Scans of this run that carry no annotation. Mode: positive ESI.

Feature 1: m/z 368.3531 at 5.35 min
# ProductMz	relative abundance
309.2802	999
368.3553	701
366.3042	147
309.2453	107
277.2180	105
337.2481	73
355.1122	71
310.0616	69
356.7124	67
252.9448	63
286.9898	63
306.9521	61
310.2877	61
206.1321	57
257.0064	57
327.3295	55
216.9208	52
350.0727	52
172.9530	50
296.9692	48
156.0828	46
271.1575	46

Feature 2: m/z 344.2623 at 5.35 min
# ProductMz	relative abundance
344.2628	999
342.3363	264
240.2735	219
298.2620	174
328.2355	143
283.2595	141
241.2758	98
298.9366	91
297.2670	88
292.0299	75
119.0857	70
173.0781	70
179.0529	70
105.0342	63
259.8415	63
260.8919	63
284.2597	63
242.2619	55
118.0287	48
144.0916	48
252.2350	48
301.0712	48

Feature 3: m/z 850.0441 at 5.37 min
# ProductMz	relative abundance
808.0014	999
850.0461	223
809.0151	130
675.9764	112
246.9270	71
563.9519	68
799.6697	57
809.9751	57
126.0542	54
266.9247	51
402.7851	50
676.9760	50
831.0490	50
84.0438	48
245.9274	48
301.9645	48
341.3273	48
430.8927	48
710.7463	47
355.2108	45
416.4799	45
821.8157	45

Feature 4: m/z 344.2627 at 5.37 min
# ProductMz	relative abundance
344.2652	999
240.2652	292
342.3419	230
283.2683	206
76.0236	146
342.2834	133
327.2306	123
298.2620	94
228.9799	91
298.9670	91
265.9844	89
169.1915	83
270.0061	83
120.0110	81
325.2789	65
342.1277	65
300.9058	63
119.0795	60
163.0777	55
318.9455	55
340.0332	55
163.0328	52

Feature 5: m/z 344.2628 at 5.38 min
# ProductMz	relative abundance
344.2662	999
283.2717	364
298.2562	149
106.0913	130
342.3374	121
240.2703	116
163.0762	113
141.1689	94
304.2647	88
342.2689	88
143.9670	86
156.1092	86
159.9212	83
256.9848	83
189.9119	80
183.0203	77
285.9834	75
291.2066	75
338.9539	69
316.9403	66
308.1800	63
338.9868	63

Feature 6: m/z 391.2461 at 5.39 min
# ProductMz	relative abundance
391.2446	999
104.0703	88
157.9209	84
345.0966	81
389.2649	81
203.1793	75
299.9951	75
322.9590	75
184.9904	72
149.0079	70
157.1020	68
274.9398	68
373.9322	68
333.1262	66
261.0571	61
344.2050	59
131.0725	54
328.9587	54
367.9823	54
91.0513	52
119.0811	52
324.9850	52

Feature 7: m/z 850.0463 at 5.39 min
# ProductMz	relative abundance
808.0018	999
850.0512	303
809.0083	214
431.9561	113
563.9551	78
536.5947	61
784.6733	61
313.1418	60
655.9557	60
461.2735	58
286.8937	55
337.9507	55
676.0007	53
248.9129	51
306.1619	51
320.9089	51
303.1844	50
349.2748	50
662.9571	50
693.9883	50
524.2056	48
624.3670	48

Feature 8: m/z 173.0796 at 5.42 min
# ProductMz	relative abundance
173.0823	999
149.9450	200
150.0148	196
105.0386	141
130.0450	126
132.0010	104
167.9541	78
130.0606	74
163.0752	59
151.9367	55

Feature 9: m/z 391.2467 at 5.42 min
# ProductMz	relative abundance
391.2477	999
184.0798	301
87.0477	163
232.2858	158
234.9656	158
286.9667	158
326.9748	158
389.2523	148
295.0542	143
343.8189	129
368.9196	129
175.0267	110
250.1532	110
345.1864	105
347.1619	105
145.0563	100
227.9131	100
192.9863	96
86.0614	91
283.0211	86
371.9422	86
212.9939	81

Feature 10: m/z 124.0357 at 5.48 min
# ProductMz	relative abundance
124.0391	999
80.0511	568
116.9701	545
82.9384	386

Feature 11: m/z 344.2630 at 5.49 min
# ProductMz	relative abundance
344.2627	999
240.2719	221
87.0250	126
298.2538	90
342.3426	85
329.2036	69
163.0759	66
300.2544	63
329.3781	60
256.0094	55
86.9889	48
218.0977	45
299.2250	45
244.9510	43
210.8784	42
237.0783	42
340.9958	42
243.2717	40
321.6602	39
224.9646	37
333.2264	37
88.0186	36

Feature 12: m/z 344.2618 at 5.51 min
# ProductMz	relative abundance
344.2638	999
240.2660	308
342.3332	132
257.9922	100
181.1185	91
87.0278	89
284.2595	82
296.9051	78
327.2510	78
296.9692	75
255.2144	73
109.0907	71
206.0117	71
283.2753	71
299.2544	71
166.9982	66
202.1138	66
298.2599	66
342.2613	66
89.0049	59
117.9944	59
166.0081	59

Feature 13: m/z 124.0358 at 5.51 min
# ProductMz	relative abundance
124.0381	999
97.0287	426
80.0471	404
100.0353	404
115.9639	381
113.9648	326

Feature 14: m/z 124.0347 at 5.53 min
# ProductMz	relative abundance
78.0365	999
120.9802	870
100.0297	773

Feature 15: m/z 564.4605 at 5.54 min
# ProductMz	relative abundance
564.4650	999
321.2034	117
270.2773	79
465.2550	73
544.3860	56
265.1428	55
395.4850	55
525.5037	53
562.6946	53
279.9786	50
332.8475	50
518.5013	50
133.0679	49
193.1233	42
304.9214	42
357.9713	42
534.5192	42
507.4912	41
518.8004	41
544.6474	41
176.0374	39
256.9981	39

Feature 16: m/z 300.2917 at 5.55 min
# ProductMz	relative abundance
300.2933	999
283.2604	132
282.2782	104
123.1154	85
155.1348	60
175.0405	57
83.0877	52
281.2412	50
255.9821	49
156.1503	47
245.2249	47
172.9597	44
265.2617	44
135.1234	42
243.2932	41
267.9020	41
166.0138	39
245.1104	39
218.9566	38
256.2122	36
183.1734	35
182.8755	33

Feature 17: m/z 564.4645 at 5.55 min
# ProductMz	relative abundance
564.4631	999
545.9680	88
336.0983	72
321.2050	68
270.2802	64
453.8809	64
175.1115	63
561.3315	63
246.9472	58
146.1157	53
322.9172	53
507.5382	53
475.8317	51
502.0600	51
171.0616	50
459.9299	50
133.0592	45
444.0796	45
126.0282	43
170.0903	43
328.8009	43
401.9311	43

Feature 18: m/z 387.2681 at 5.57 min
# ProductMz	relative abundance
387.2712	999
284.2513	221
384.9607	119
202.8924	115
87.0568	112
230.9578	109
350.9552	109
201.9221	105
330.9016	99
377.7103	99
224.2477	96
253.2466	96
316.8407	96
320.9637	96
320.9925	96
342.2725	92
210.9796	89
310.0611	89
176.8950	86
363.1615	86
164.9329	82
247.9442	82

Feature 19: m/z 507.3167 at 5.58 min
# ProductMz	relative abundance
137.0453	999
371.2814	569
372.2862	189
184.0746	121
239.2422	119
257.2490	109
505.3428	107
138.0460	95
123.1194	92
505.1713	88
385.1781	84
329.6575	80
440.8110	80
443.3343	74
286.8553	66
463.4205	62
203.9608	60
336.0135	60
374.0111	60
378.9622	60
220.1135	58
440.7556	55

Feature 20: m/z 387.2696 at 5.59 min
# ProductMz	relative abundance
387.2664	999
284.2384	411
359.1862	221
385.2525	195
250.2518	181
284.2618	181
385.2814	181
130.0363	172
278.9391	168
360.2036	168
100.0194	150
162.0126	150
352.9172	150
167.0163	146
132.9930	137
330.6822	133
343.2945	128
80.9479	124
282.2260	124
318.2485	119
344.1573	119
79.0557	115

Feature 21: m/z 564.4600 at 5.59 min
# ProductMz	relative abundance
564.4616	999
270.2787	211
562.3695	132
321.2052	114
406.1207	107
538.0415	107
507.1422	99
498.8415	86
511.0795	86
326.2716	79
527.0142	79
183.0352	76
184.0751	76
134.0641	74
259.0935	74
266.1488	71
438.9809	69
453.8328	69
562.4269	69
412.4997	66
403.2458	64
473.0999	64

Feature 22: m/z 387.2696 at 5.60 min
# ProductMz	relative abundance
387.2650	999
376.9614	220
377.2046	207
95.0831	198
385.2483	198
179.0546	194
256.9334	162
226.2530	153
228.0658	149
274.1040	144
366.9055	140
370.2591	140
286.2409	135
345.9841	135
247.0935	130
325.2403	130
283.0114	126
364.7073	126
368.1071	122
378.2076	122
191.0527	117
147.0086	112

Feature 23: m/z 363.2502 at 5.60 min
# ProductMz	relative abundance
363.2519	999
153.0540	130
278.9034	116
219.0170	112
133.0651	102
361.1212	95
282.9683	92
184.9923	89
312.1158	85
329.6653	85
361.1943	85
288.2054	82
134.9919	78
360.8939	72
322.2659	68
242.8940	65
311.2775	65
96.0904	61
251.0542	61
321.1433	58
346.0707	51
347.3186	51

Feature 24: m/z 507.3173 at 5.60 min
# ProductMz	relative abundance
137.0457	999
371.2779	605
239.2428	173
184.0707	162
354.1653	124
351.0876	100
350.9501	88
351.9804	88
395.3873	88
477.7279	88
249.0282	82
372.2859	77
507.3188	77
140.0722	75
308.9280	72
450.7469	72
321.1932	70
295.9318	67
504.2359	67
275.1319	64
331.9985	64
125.0022	62

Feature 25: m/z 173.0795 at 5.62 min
# ProductMz	relative abundance
173.0821	999
151.9380	157
112.1178	149
99.0065	119
150.0142	115
142.9998	111
133.9338	98
130.0364	94
125.9694	89
155.9712	81
139.1090	47

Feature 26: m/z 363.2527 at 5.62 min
# ProductMz	relative abundance
363.2537	999
275.0288	113
228.9996	107
341.2508	104
306.9561	97
347.3201	97
313.1062	94
268.9574	88
342.9668	88
349.1665	88
314.9656	85
322.1724	85
344.9606	85
299.1320	82
338.8923	79
131.0016	75
262.9425	75
249.0568	72
249.0823	72
296.0382	72
361.1896	72
109.1000	69

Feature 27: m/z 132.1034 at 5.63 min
# ProductMz	relative abundance
132.1031	999
100.0123	644
115.9639	511
111.0185	400
112.0338	400
96.9968	378
113.0139	378
120.0236	344
117.9607	322
114.9608	311
92.9492	278
98.9802	200

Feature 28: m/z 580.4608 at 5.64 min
# ProductMz	relative abundance
580.4568	999
270.2799	480
389.8663	63
283.2197	58
334.9200	56
578.1264	56
202.9878	54
272.2824	53
292.9341	53
513.9807	53
528.3032	53
282.1614	49
300.0901	46
422.9192	46
436.8268	46
164.0434	44
182.0561	44
377.1794	44
523.2689	44
242.2849	41
372.8022	41
489.0214	41

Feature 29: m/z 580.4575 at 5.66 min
# ProductMz	relative abundance
580.4583	999
270.2784	491
271.2836	96
390.8624	55
525.9723	54
541.4664	52
509.0517	51
337.8766	49
540.0728	48
154.0560	46
395.2943	46
334.0712	44
446.1845	44
487.1643	44
532.1736	44
562.5341	44
134.9723	41
546.0645	41
139.0696	39
432.0216	39
319.2788	38
504.7342	38

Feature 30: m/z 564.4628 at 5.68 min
# ProductMz	relative abundance
564.4629	999
270.2844	140
321.2112	121
133.0627	66
265.1401	62
221.1177	52
175.1107	44
322.2171	44
450.0031	44
248.9549	41
477.0490	40
120.0841	39
385.2795	39
506.9580	39
498.0212	37
513.4422	37
451.7142	35
366.9577	32
491.9416	32
193.1225	31
454.9293	31
251.9820	30

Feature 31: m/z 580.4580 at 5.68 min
# ProductMz	relative abundance
580.4564	999
270.2785	614
271.2861	109
500.6517	83
446.9704	63
349.2073	62
225.0844	60
276.6936	60
169.0540	58
195.1021	58
208.1668	54
379.2186	52
206.9653	51
210.1449	51
215.1247	51
501.3444	49
262.8488	45
416.7085	45
548.4753	45
176.0151	43
281.1528	43
341.0268	43

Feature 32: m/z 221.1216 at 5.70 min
# ProductMz	relative abundance
221.1211	999
167.0191	133
149.0125	130
108.9932	101
194.0294	96
151.0166	88
195.1075	80
74.9780	77
149.0862	77
199.9763	75
110.0879	72
132.0890	72
119.0864	69
131.0911	67
176.0307	64
147.1187	61
151.0620	61
183.1201	56
81.0699	53
98.9789	53
158.9994	53
147.9703	51

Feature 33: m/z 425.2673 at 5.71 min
# ProductMz	relative abundance
425.2651	999
361.2210	61
379.0704	47
402.2232	37
360.2804	35
378.2162	35
187.1497	34
319.0671	34
366.9263	29
321.2245	28
333.2261	28
359.9769	28
132.0764	27
338.1444	27
129.0692	26
407.2997	26
291.1243	24
357.3105	24
422.7552	24
180.1199	23
314.2722	23
395.0887	23

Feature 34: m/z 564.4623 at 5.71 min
# ProductMz	relative abundance
564.4626	999
270.2798	189
321.2003	53
546.4372	28
367.1985	26
490.7268	24
382.2632	23
277.1348	22
175.1093	21
85.1021	19
193.0515	19
271.2861	19
544.9385	19
265.1402	18
367.4154	18
376.0293	18
455.0120	18
525.5145	18
265.9462	17
133.0950	16
320.9202	16
409.1653	16

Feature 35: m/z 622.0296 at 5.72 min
# ProductMz	relative abundance
622.0271	999
619.4404	188
540.0035	92
620.4375	81
558.0083	72
349.9709	56
573.3779	35
477.9933	32
246.9241	30
331.9585	26
413.9747	24
619.3786	24
167.0326	22
438.7318	22
527.2805	21
274.9190	20
212.9151	19
620.0208	19
122.9885	19
242.9262	19
272.9870	19
370.2135	19

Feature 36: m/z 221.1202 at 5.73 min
# ProductMz	relative abundance
221.1202	999
133.1028	153
167.0186	148
197.0478	137
131.0069	111
149.0149	108
156.0974	92
152.0020	90
157.0977	90
130.0761	87
105.0725	85
140.0844	85
209.1320	79
81.0694	77
109.1005	77
155.9296	77
165.0090	74
196.1011	71
184.1026	66
212.1198	66
118.0746	63
181.1020	63

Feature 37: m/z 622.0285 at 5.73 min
# ProductMz	relative abundance
622.0291	999
619.4345	152
620.4456	58
393.9674	57
351.9589	46
539.9997	38
287.9550	30
274.9307	28
618.4466	26
413.9778	26
455.9914	26
349.9690	24
539.6499	21
334.9456	19
199.1291	19
367.1999	19
576.4436	19
184.0784	19
247.9437	19
285.9502	19
311.9600	17
561.2409	17

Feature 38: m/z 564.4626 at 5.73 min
# ProductMz	relative abundance
564.4631	999
270.2839	145
321.2039	92
546.4423	45
265.1446	43
271.2820	32
561.3206	28
221.1161	28
364.2542	27
547.4473	25
367.1922	25
295.0607	21
513.3275	21
561.4253	20
219.1381	20
457.5246	19
237.9592	18
510.0029	18
302.0218	17
128.0455	17
394.6512	17
249.0396	16

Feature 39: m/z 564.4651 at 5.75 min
# ProductMz	relative abundance
564.4645	999
270.2827	259
321.2112	80
175.1111	44
265.1425	28
209.0809	25
374.0531	25
241.9831	24
128.0365	22
562.3283	22
264.1182	21
399.1222	20
562.4631	20
367.1921	20
271.2869	19
547.4221	19
426.2567	19
212.1113	18
350.9130	18
449.3943	17
526.2457	17
298.1266	17

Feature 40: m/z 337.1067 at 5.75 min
# ProductMz	relative abundance
337.1032	999
335.2256	200
218.1277	144
192.0720	140
152.0568	124
165.0999	112
281.0843	112
196.8550	108
125.0674	104
191.0653	104
235.0511	104
314.1048	104
86.0953	100
135.1171	100
276.1350	100
125.0195	96
335.3442	96
128.9857	92
273.2299	92
125.9868	88
149.0122	88
319.2766	84

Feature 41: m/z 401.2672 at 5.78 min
# ProductMz	relative abundance
401.2696	999
399.3128	211
378.0119	64
243.1674	59
383.1160	51
209.1181	47
348.7031	47
354.9515	47
213.1719	45
264.8776	44
348.0118	44
367.3723	42
340.9430	41
278.1418	40
348.2020	37
169.0970	36
217.1653	36
311.2456	36
362.1668	36
147.0104	34
360.9694	34
399.2097	34

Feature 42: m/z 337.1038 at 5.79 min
# ProductMz	relative abundance
337.1048	999
290.9459	127
296.1355	127
335.0071	124
335.2586	124
311.9023	113
335.3205	110
264.0094	106
295.9866	106
259.0674	100
314.9201	100
335.2224	100
133.9926	96
287.9232	96
326.0998	96
303.1671	93
270.2313	86
314.8598	82
332.2349	82
280.0855	79
316.0224	76
319.2803	76

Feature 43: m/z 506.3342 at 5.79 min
# ProductMz	relative abundance
136.0629	999
506.3344	741
371.2823	159
327.1972	100
184.0764	66
361.1917	54
462.0216	54
368.0293	53
168.9582	50
372.2880	48
504.2310	48
362.2084	44
239.2326	40
239.1554	39
409.3678	39
240.2309	38
504.4118	35
388.7032	34
417.2361	34
97.0276	33
157.1206	31
357.7055	31

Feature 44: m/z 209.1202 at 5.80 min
# ProductMz	relative abundance
209.1188	999
149.0106	510
167.0229	392
181.1004	162
162.0069	156
185.0283	141
192.1190	124
200.1143	124
143.9911	106
188.0277	94
84.9583	82
100.9921	82
204.9952	77
131.0823	74
91.0509	68
125.9880	68
139.0770	68
116.9847	65
185.0507	62
187.0456	59
81.0719	56
133.1083	53

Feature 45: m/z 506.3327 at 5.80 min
# ProductMz	relative abundance
136.0624	999
506.3337	559
133.0832	82
343.1907	58
137.0591	56
371.2744	55
149.9881	46
187.0227	46
368.0287	46
145.9302	44
137.0410	40
226.2560	39
208.8872	38
418.2397	38
327.2094	36
323.3241	35
328.1961	35
458.7214	35
461.6846	35
421.0328	34
79.0533	33
189.0050	32

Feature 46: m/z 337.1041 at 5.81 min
# ProductMz	relative abundance
337.1056	999
90.9763	229
335.2245	229
301.3022	148
268.0997	144
168.8727	124
230.0773	116
335.3036	112
187.0124	108
203.1901	104
299.2640	104
140.9217	96
215.0480	96
332.2167	96
81.0694	92
291.0899	92
327.0951	92
303.0338	84
107.0879	80
138.1294	72
246.9191	68
291.8146	68

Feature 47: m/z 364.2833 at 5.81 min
# ProductMz	relative abundance
364.2860	999
362.2787	175
315.0536	158
305.1526	149
344.1833	149
261.0901	144
211.0239	135
336.8739	135
348.0266	112
296.2267	90
248.0823	85
279.9424	85
143.0867	81
323.1257	81
305.2182	77
331.1484	67
340.4107	59

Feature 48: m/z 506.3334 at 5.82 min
# ProductMz	relative abundance
136.0636	999
506.3346	695
371.2759	131
417.2338	115
119.0346	104
137.0656	97
369.3400	95
414.4648	92
418.0989	77
459.5261	75
372.2849	74
343.2040	68
128.9887	54
343.1822	54
137.1357	52
234.1877	50
361.0243	50
285.1745	49
345.2361	49
126.9975	47
269.9850	47
460.2905	47

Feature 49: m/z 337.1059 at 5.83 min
# ProductMz	relative abundance
337.1064	999
331.2246	148
314.1343	141
282.1163	137
288.0219	130
330.2397	127
292.0966	116
310.8470	116
140.9833	98
206.8982	98
273.1841	91
290.0209	91
170.0873	84
268.0949	84
335.2111	84
279.2330	81
195.1391	77
211.0656	77
247.1039	77
147.1133	74
161.0099	74
140.0736	70

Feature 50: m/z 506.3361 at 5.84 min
# ProductMz	relative abundance
136.0624	999
506.3354	406
371.2811	171
137.0584	109
343.1934	103
119.0373	89
433.0053	60
401.2747	54
436.1464	54
453.2169	54
431.2203	52
361.2118	51
482.0561	51
442.6663	49
145.1016	48
123.1143	46
227.9899	46
329.1869	46
353.7255	46
373.0255	46
422.9973	46
142.0310	44

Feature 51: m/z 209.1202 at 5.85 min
# ProductMz	relative abundance
209.1213	999
167.0239	159
149.0112	124
84.9603	90
200.1144	80
185.0194	67
112.9929	62
116.0365	58
131.0061	57
95.0816	53
95.0478	51
206.9740	49
143.9955	47
176.0321	39
173.1361	38
81.0679	37
125.9838	36
79.0532	35
116.9989	34
177.0794	31
182.0575	30
164.1066	29

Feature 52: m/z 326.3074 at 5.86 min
# ProductMz	relative abundance
326.3095	999
308.2971	164
209.1239	129
216.0464	112
230.0323	106
170.0362	75
282.2849	75
324.1583	72
121.0604	69
172.0148	66
204.8367	66
301.0764	66
307.2776	63
314.1464	63
172.9499	60
184.9503	60
286.2721	60
299.0255	60
176.0019	57
190.9237	57
203.0610	57
239.0649	57

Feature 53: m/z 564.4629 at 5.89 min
# ProductMz	relative abundance
564.4630	999
270.2809	335
321.2059	56
119.0854	46
271.2849	24
221.1136	23
128.0455	22
270.2481	22
414.2104	22
175.1111	21
271.2609	19
322.2088	17
309.0437	16
265.1373	15
295.0066	14
512.2074	14
516.0677	14
519.1481	14
546.5043	13
470.0909	13
188.0992	13
476.1040	13

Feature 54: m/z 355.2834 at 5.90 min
# ProductMz	relative abundance
355.2804	999
263.2327	174
282.9759	167
147.1212	147
210.9738	140
163.0410	133
308.0890	130
313.2880	130
295.0074	126
311.1113	126
109.1024	123
169.0624	116
83.0852	109
338.9728	106
135.1158	102
329.9992	99
353.2914	99
107.0545	95
337.1306	95
317.1382	92
324.0754	92
130.9375	89

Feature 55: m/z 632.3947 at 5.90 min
# ProductMz	relative abundance
632.4010	999
400.3235	362
503.3464	283
401.3409	145
233.0578	118
558.3696	99
148.0430	90
139.1497	76
130.0356	62
557.3570	59
144.0123	57
167.1778	57
466.3098	56
504.3509	56
565.2607	56
493.3913	51
85.1028	50
216.0155	50
577.5689	50
629.2184	48
400.3810	47
451.0052	45

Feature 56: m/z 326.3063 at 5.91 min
# ProductMz	relative abundance
326.3098	999
83.0859	73
189.0938	73
229.0927	68
87.0439	64
282.8990	64
322.9547	64
202.9605	62
81.0717	58
163.1448	55
256.8299	53
227.2013	51
286.1540	51
310.2801	49
261.8993	47
147.0888	45
266.2519	45
279.8631	45
189.0689	43
233.9024	43
165.1684	41
181.1566	41

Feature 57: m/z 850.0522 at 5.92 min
# ProductMz	relative abundance
808.0045	999
850.0515	366
675.9721	119
809.0081	118
788.0014	88
563.9692	82
694.0020	82
676.9921	80
791.4846	80
846.0883	65
478.0080	64
699.5175	64
241.8555	59
359.9520	59
840.9459	57
543.0894	54
129.1016	52
847.9023	52
101.0578	51
513.4807	51
753.0361	51
184.0772	49

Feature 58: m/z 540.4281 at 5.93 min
# ProductMz	relative abundance
540.4274	999
270.2817	401
507.4976	145
271.2892	132
169.0865	129
498.5286	110
197.0804	77
498.4953	76
298.1791	65
519.0016	56
460.5169	47
510.5020	47
135.0055	45
494.9433	41
288.2943	40
354.7571	39
451.4820	38
498.4563	38
343.1846	37
297.1663	36
507.9949	35
154.0993	34

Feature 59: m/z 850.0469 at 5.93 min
# ProductMz	relative abundance
807.9967	999
850.0391	379
675.9968	188
809.0118	158
807.8666	107
655.9670	99
808.9433	90
807.9286	86
693.9988	75
299.9344	74
830.2314	72
359.9514	70
336.8974	64
658.2312	64
847.7548	64
370.0455	61
449.7391	61
460.9613	61
543.9395	61
537.3264	57
676.9832	57
136.0591	55

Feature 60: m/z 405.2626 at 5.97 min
# ProductMz	relative abundance
405.2603	999
303.1848	199
345.2089	101
402.2709	101
135.0016	95
304.2833	92
315.8764	92
321.1902	92
348.1339	92
377.2235	92
80.9484	89
310.9730	86
362.9057	86
365.1392	86
184.9241	83
232.2177	83
276.9601	80
327.2046	80
342.9865	74
347.1374	74
318.2791	71
368.2479	71

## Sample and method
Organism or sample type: Mus musculus
MS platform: Bruker impact HD (Q-TOF)
Preparation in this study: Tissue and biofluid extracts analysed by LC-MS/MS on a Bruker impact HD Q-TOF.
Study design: Metabolomics of maternal and fetal tissues and biofluids in a mouse maternal immune stimulation (MIA) model at embryonic day 17.5. Dams were injected with saline or poly(I:C), and many organs were sampled to study the fetomaternal metabolome and the microbiome's role.
Sample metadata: material: maternal brain; treatment: saline (vehicle control); time: embryonic day 17.5
Data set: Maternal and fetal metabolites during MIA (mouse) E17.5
